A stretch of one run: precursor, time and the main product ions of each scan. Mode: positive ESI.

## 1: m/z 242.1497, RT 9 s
Intense: 70.0651, 72.0808, 84.0444, 86.0964, 197.1283, 242.1524
Moderate: 55.0545, 56.0497, 57.0701, 58.0653, 67.0543, 69.0700, 82.0649, 84.0809, 86.0599, 96.0808, 97.0762, 98.0601, 98.0962, 100.0755, 111.0917, 115.0865, 126.0549, 169.0979, 197.0924, 225.1240
Faint: 81.0697, 96.0444

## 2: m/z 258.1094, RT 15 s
Intense: 104.1069
Moderate: 86.0964, 124.9998, 258.1099
Faint: 60.0810, 98.9841, 184.0733

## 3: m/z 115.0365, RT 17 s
Intense: 70.0652
Moderate: 115.0366
Faint: 59.0492, 69.0527, 97.0760

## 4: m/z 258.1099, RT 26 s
Intense: 104.1069
Moderate: 86.0963, 124.9997, 258.1099
Faint: 60.0810, 98.9841, 184.0732

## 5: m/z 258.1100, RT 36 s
Intense: 104.1069
Moderate: 86.0964, 124.9998, 258.1100
Faint: 60.0810, 98.9841, 184.0733

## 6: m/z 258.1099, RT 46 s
Intense: 104.1069
Moderate: 86.0963, 124.9997, 258.1100
Faint: 60.0810, 70.0651, 84.0807, 98.9841, 184.0733

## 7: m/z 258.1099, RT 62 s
Intense: 104.1069
Moderate: 86.0963, 124.9997, 258.1099
Faint: 60.0810, 70.0651, 72.0808, 84.0444, 84.0807, 98.9841, 129.1022, 184.0732

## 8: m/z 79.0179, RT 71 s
Intense: 56.9651
Moderate: 58.5049, 67.5100, 79.0216
Faint: 53.0389, 61.0109, 63.9979, 70.0125, 76.5152, 79.0177

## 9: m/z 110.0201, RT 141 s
Intense: 87.0040
Moderate: 77.9987, 82.0650
Faint: 65.0386, 67.0418, 72.9370, 83.0603, 90.9476, 92.0494, 93.0446, 96.0092, 99.0131, 110.0198

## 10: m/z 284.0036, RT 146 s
Intense: 237.9978, 284.0034
Moderate: 58.9952, 60.9909, 178.0149, 196.9715
Faint: 59.9985, 61.9943, 86.9898, 88.9855, 105.0004, 106.9962, 177.0114, 179.0067, 180.0105, 195.9681, 236.0021, 236.9945

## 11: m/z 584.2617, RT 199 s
Intense: 299.1385
Moderate: 211.0864, 225.1019, 227.1176, 286.1309, 584.2620
Faint: 197.1069, 199.0862, 199.1228, 209.0840, 210.0919, 211.1208, 212.0929, 212.1298, 213.1018, 224.1082, 226.1095, 239.1174, 240.1252, 241.1328, 253.0970, 257.1281, 269.1045, 271.1076, 271.1438, 284.1151, 285.1232, 297.1229

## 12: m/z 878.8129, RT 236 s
Intense: 184.0733
Moderate: 86.0964, 124.9998
Faint: 67.0542, 71.0730, 81.0697, 95.0854, 98.9839, 185.0770, 578.5223

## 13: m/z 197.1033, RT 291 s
Intense: 70.0652, 110.0713, 113.0821, 137.0817, 151.0976, 155.0926, 179.0931, 197.1052
Moderate: 56.0498, 57.0338, 68.0496, 69.0448, 72.0807, 81.0698, 83.0603, 84.0445, 84.0807, 85.0759, 86.0600, 86.0963, 95.0602, 97.0759, 98.0599, 111.0914, 112.0868, 124.0866, 126.0660, 152.0701

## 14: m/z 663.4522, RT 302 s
Intense: 57.0701, 327.0776, 383.1402, 439.2027, 495.2654, 551.3283
Moderate: 251.0465, 607.3906
Faint: 91.0542, 147.1166, 153.0697, 233.0363, 663.4521

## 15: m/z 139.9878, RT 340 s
Intense: 116.9719
Moderate: 57.9351, 74.0964, 98.9613, 139.9879
Faint: 70.0651, 98.0711, 126.9675

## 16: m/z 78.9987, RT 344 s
Intense: 63.9979
Moderate: 53.0815, 56.8027, 61.0108, 71.8827, 71.8865

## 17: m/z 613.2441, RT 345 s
Intense: 572.2175
Moderate: 199.9519, 292.0135, 335.1305, 337.1464, 516.1706, 518.1857, 536.1974, 554.2070, 613.2441
Faint: 70.0651, 126.0216, 255.9783, 263.9839, 305.0827, 307.0247, 307.0984, 333.0406, 333.1153, 391.1567, 393.1721, 409.1668, 411.1819, 462.2637, 514.1500, 534.1807, 590.2291, 595.2328

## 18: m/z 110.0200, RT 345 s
Intense: 87.0040
Moderate: 77.9987
Faint: 68.9933, 72.9371, 89.0083, 90.9475, 96.0094, 98.0135, 99.0133, 110.0199

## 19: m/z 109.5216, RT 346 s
Intense: 87.0040
Moderate: 77.9987
Faint: 68.9934, 71.9402, 72.9371, 74.9976, 86.0063, 90.9475, 96.0093, 98.0136

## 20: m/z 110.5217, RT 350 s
Intense: 88.0042
Moderate: 77.9987, 78.9989, 87.0040, 97.0095
Faint: 57.9351, 72.9372, 90.9475, 98.9612

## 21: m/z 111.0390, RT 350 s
Intense: 88.0042
Moderate: 78.9989, 97.0095
Faint: 57.9350, 98.9613, 100.0135

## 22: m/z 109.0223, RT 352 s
Intense: 86.0063
Moderate: 67.9244, 74.9976, 77.0010, 98.0133
Faint: 65.9925, 67.0544, 67.9349, 67.9957, 70.9417, 71.9403, 81.0698, 82.0652, 88.9521, 89.0080, 95.0116, 109.0222

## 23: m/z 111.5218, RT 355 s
Intense: 88.0042, 89.0019
Moderate: 78.9990, 79.9966, 97.0095, 98.0072
Faint: 57.9350, 70.0652, 84.0807, 95.0240, 95.0603, 98.9612, 100.0134

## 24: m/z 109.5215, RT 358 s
Intense: 87.0040
Moderate: 77.9987
Faint: 68.9936, 72.9370, 86.0063, 90.9475, 96.0092

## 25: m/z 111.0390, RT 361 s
Intense: 88.0042
Moderate: 78.9989, 97.0095
Faint: 57.9351, 87.0041, 98.9612

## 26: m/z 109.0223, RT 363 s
Intense: 86.0063
Moderate: 77.0010, 98.0134
Faint: 65.9922, 67.0543, 67.9243, 70.9417, 71.9402, 74.9976, 82.0649, 88.9523, 89.0081, 95.0117, 109.0225

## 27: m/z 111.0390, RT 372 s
Intense: 88.0042
Moderate: 78.9989, 97.0095
Faint: 57.9350, 87.0039, 98.9611

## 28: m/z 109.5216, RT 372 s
Intense: 87.0040
Moderate: 77.9987
Faint: 72.9370, 86.0063, 90.9476, 96.0093

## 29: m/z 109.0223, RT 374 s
Intense: 86.0063
Moderate: 77.0010, 98.0135
Faint: 65.9924, 67.0543, 70.9417, 71.9402, 74.9976, 81.0699, 82.0650, 88.9522, 89.0079, 95.0115, 109.0222

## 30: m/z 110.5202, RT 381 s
Intense: 87.0040
Moderate: 77.9987, 88.0041
Faint: 72.9370, 78.9988, 90.9476, 96.0094, 97.0095

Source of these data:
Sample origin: Mus musculus
MS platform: Q Exactive
Preparation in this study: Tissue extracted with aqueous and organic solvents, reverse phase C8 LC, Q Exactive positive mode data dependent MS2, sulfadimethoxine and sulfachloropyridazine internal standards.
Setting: jejunum
Health: Chagas disease
Material: small intestine tissue
Time: 12 days post infection
Distance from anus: 25 cm
Method: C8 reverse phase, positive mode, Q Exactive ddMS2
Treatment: Trypanosoma cruzi infection
Study: Mice GIMap Small-Intestine Positive
